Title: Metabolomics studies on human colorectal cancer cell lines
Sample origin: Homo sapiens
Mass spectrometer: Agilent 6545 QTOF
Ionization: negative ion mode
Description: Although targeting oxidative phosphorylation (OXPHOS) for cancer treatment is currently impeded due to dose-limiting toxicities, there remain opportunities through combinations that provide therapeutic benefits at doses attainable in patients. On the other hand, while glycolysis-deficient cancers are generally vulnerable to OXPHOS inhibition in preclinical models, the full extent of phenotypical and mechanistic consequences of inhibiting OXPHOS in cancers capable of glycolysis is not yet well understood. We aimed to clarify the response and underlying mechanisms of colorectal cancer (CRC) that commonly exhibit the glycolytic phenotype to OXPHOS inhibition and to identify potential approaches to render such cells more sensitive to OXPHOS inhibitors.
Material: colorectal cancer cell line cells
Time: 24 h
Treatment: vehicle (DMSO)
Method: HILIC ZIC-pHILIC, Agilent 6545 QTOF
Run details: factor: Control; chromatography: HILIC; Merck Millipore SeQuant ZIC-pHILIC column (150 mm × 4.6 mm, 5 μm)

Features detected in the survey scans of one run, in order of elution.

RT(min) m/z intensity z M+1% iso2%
9.32 323.079 7.5e3 - - -
9.32 240.103 4.9e3 - - -
9.32 385.072 2.3e3 - - -
9.32 456.261 2.1e3 - - -
9.33 344.050 2.9e3 - - -
9.33 283.284 2.3e3 - - -
9.33 172.078 2.1e3 - - -
9.33 138.000 2.0e3 - - -
9.34 88.052 9.0e3 - - -
9.34 244.118 4.3e3 - - -
9.34 323.100 4.1e3 - - -
9.34 416.112 3.3e3 - - -
9.34 494.994 3.2e3 - - -
9.34 265.148 2.9e3 - - -
9.34 324.079 2.8e3 - - -
9.34 572.189 2.4e3 - - -
9.34 489.163 2.0e3 - - -
9.35 352.098 9.8e3 - - -
9.35 459.196 5.6e3 1 28 -
9.35 548.177 2.6e3 - - -
9.35 401.080 2.5e3 - - -
9.35 256.059 2.3e3 - - -
9.37 240.085 9.2e3 - - -
9.37 392.068 8.9e3 - - -
9.37 244.099 7.1e3 - - -
9.37 530.279 5.2e3 1 35 -
9.37 226.089 4.7e3 - - -
9.37 444.203 4.1e3 - - -
9.37 399.058 3.5e3 - - -
9.37 459.221 3.3e3 - - -
9.37 444.227 3.1e3 - - -
9.37 303.079 2.5e3 - - -
9.38 321.101 6.6e3 - - -
9.38 549.175 5.3e3 1 31 -
9.38 262.067 4.9e3 - - -
9.38 226.108 2.6e3 - - -
9.38 304.066 2.5e3 - - -
9.38 81.046 2.2e3 - - -
9.38 309.112 2.1e3 - - -
9.39 560.900 7.3e3 - - -
9.39 571.187 6.8e3 - - -
9.39 104.011 4.9e3 - - -
9.39 312.171 3.0e3 - - -
9.40 86.012 8.9e3 - - -
9.41 558.310 3.1e3 - - -
9.41 545.298 2.1e3 - - -
9.42 544.320 2.5e3 - - -
9.43 211.097 3.5e3 - - -
9.45 233.039 2.9e3 - - -
9.46 243.103 2.3e3 - - -
9.46 267.159 2.0e3 - - -
9.47 393.070 2.1e3 - - -
9.48 164.034 3.3e3 - - -
9.49 418.100 3.4e3 - - -
9.49 96.977 2.2e3 - - -
9.49 434.123 2.2e3 - - -
9.51 494.993 2.9e3 - - -
9.52 352.098 9.2e3 - - -
9.55 293.197 2.2e3 - - -
9.56 560.899 7.4e3 - - -
9.56 344.059 3.0e3 - - -
9.57 166.070 2.1e3 - - -
9.59 344.040 3.5e3 - - -
9.59 165.003 3.2e3 - - -
9.59 391.093 2.1e3 - - -
9.60 112.029 3.1e3 - - -
9.60 436.110 3.0e3 - - -
9.60 331.000 2.5e3 - - -
9.63 247.456 3.3e3 - - -
9.63 344.049 2.7e3 - - -
9.67 138.001 2.3e3 - - -
9.68 302.064 3.1e3 - - -
9.69 347.104 2.5e3 - - -
9.69 594.987 2.2e3 - - -
9.70 164.019 8.5e3 - - -
9.70 84.951 5.5e3 - - -
9.70 139.999 2.5e3 - - -
9.70 302.067 2.4e3 - - -
9.70 250.977 2.3e3 - - -
9.72 435.106 1.0e4 - - -
9.75 82.966 6.9e3 - - -
9.76 389.078 2.5e3 - - -
9.78 326.034 2.4e3 - - -
9.78 84.963 2.3e3 - - -
9.78 353.102 2.2e3 - - -
9.81 165.003 2.3e3 - - -
9.83 293.196 2.1e3 - - -
9.84 253.017 2.4e3 - - -
9.85 295.003 2.5e3 - - -
9.86 434.122 2.0e3 - - -
9.88 130.064 4.1e3 - - -
9.90 416.112 3.5e3 - - -
9.90 436.110 3.0e3 - - -
9.90 255.252 2.4e3 - - -
9.91 164.034 3.3e3 - - -
9.92 130.051 7.7e3 - - -
9.92 111.013 2.1e3 - - -
9.94 250.976 2.3e3 - - -
9.95 326.030 2.9e3 - - -
9.96 435.106 9.9e3 - - -
9.96 560.900 7.7e3 - - -
9.97 79.958 2.2e3 - - -
9.99 352.098 1.0e4 - - -
9.99 320.895 2.3e3 - - -
9.99 293.197 2.3e3 - - -
10.00 231.005 4.6e3 - - -
10.01 154.962 2.3e3 - - -
10.02 416.112 3.6e3 - - -
10.02 381.004 2.1e3 - - -
10.03 258.940 3.5e3 - - -
10.03 247.454 3.3e3 - - -
10.04 166.033 6.2e3 - - -
10.04 120.053 5.8e3 - - -
10.04 344.041 3.5e3 - - -
10.08 189.033 2.7e3 - - -
10.09 96.978 2.9e3 - - -
10.09 135.045 2.3e3 - - -
10.11 280.903 2.6e3 - - -
10.13 182.054 3.8e3 - - -
10.13 331.001 2.6e3 - - -
10.14 190.072 4.5e3 - - -
10.14 190.089 2.3e3 - - -
10.17 436.108 2.4e3 - - -
10.18 138.000 2.2e3 - - -
10.20 164.984 2.9e3 - - -
10.20 227.092 2.5e3 - - -
10.21 344.062 2.1e3 - - -
10.22 373.083 3.2e3 - - -
10.27 60.993 3.9e3 - - -
10.27 603.988 2.2e3 - - -
10.27 138.019 2.1e3 - - -
10.30 189.036 2.2e3 - - -
10.31 416.111 3.4e3 - - -
10.31 196.028 2.0e3 - - -
10.32 471.967 2.8e3 - - -
10.32 353.101 2.3e3 - - -
10.32 61.004 2.2e3 - - -
10.34 372.098 2.2e3 - - -
10.36 444.997 3.7e3 - - -
10.36 172.062 2.5e3 - - -
10.37 173.109 4.5e3 - - -
10.37 250.976 2.4e3 - - -
10.38 190.031 5.7e3 - - -
10.40 494.994 2.7e3 - - -
10.43 436.111 2.5e3 - - -
10.44 138.000 2.2e3 - - -
10.45 173.093 8.2e3 - - -
10.47 250.979 2.2e3 - - -
10.50 411.090 2.2e3 - - -
10.54 96.978 2.7e3 - - -
10.55 560.900 7.2e3 - - -
10.55 247.450 3.2e3 - - -
10.56 171.013 3.0e3 - - -
10.56 594.988 2.1e3 - - -
10.57 435.107 8.8e3 - - -
10.58 344.063 2.1e3 - - -
10.64 436.110 2.5e3 - - -
10.66 111.019 4.2e3 - - -
10.66 339.221 2.6e3 - - -
10.70 560.901 7.2e3 - - -
10.71 173.045 2.1e3 - - -
10.74 444.995 3.6e3 - - -
10.75 96.989 2.1e3 - - -
10.75 84.009 2.1e3 - - -
10.76 394.998 4.5e3 - - -
10.80 416.112 3.4e3 - - -
10.82 189.036 2.3e3 - - -
10.83 161.065 3.8e3 - - -
10.83 306.057 3.1e3 - - -
10.83 544.992 3.1e3 - - -
10.84 199.037 6.2e3 - - -
10.84 357.931 2.3e3 - - -
10.84 161.080 2.2e3 - - -
10.85 74.025 4.8e3 - - -
10.85 188.052 3.1e3 - - -
10.85 293.196 2.4e3 - - -
10.85 98.037 2.3e3 - - -
10.87 116.035 6.8e3 - - -
10.87 116.049 3.6e3 - - -
10.87 331.000 2.4e3 - - -
10.88 120.053 5.4e3 - - -
10.88 239.158 4.2e3 - - -
10.88 260.059 2.2e3 - - -
10.89 98.025 3.9e3 - - -
10.89 199.055 3.2e3 - - -
10.92 288.986 2.9e3 - - -
10.93 391.122 2.5e3 - - -
10.93 74.036 2.5e3 - - -
10.93 116.928 2.5e3 - - -
10.94 245.004 2.7e3 - - -
10.94 295.003 2.6e3 - - -
10.96 338.058 5.8e3 - - -
10.96 103.055 4.1e3 - - -
10.96 270.036 2.4e3 - - -
10.96 138.019 2.2e3 - - -
10.98 147.060 6.2e3 - - -
10.98 445.980 2.5e3 - - -
10.98 310.028 2.4e3 - - -
10.99 135.031 7.3e3 - - -
11.00 223.170 3.3e3 - - -
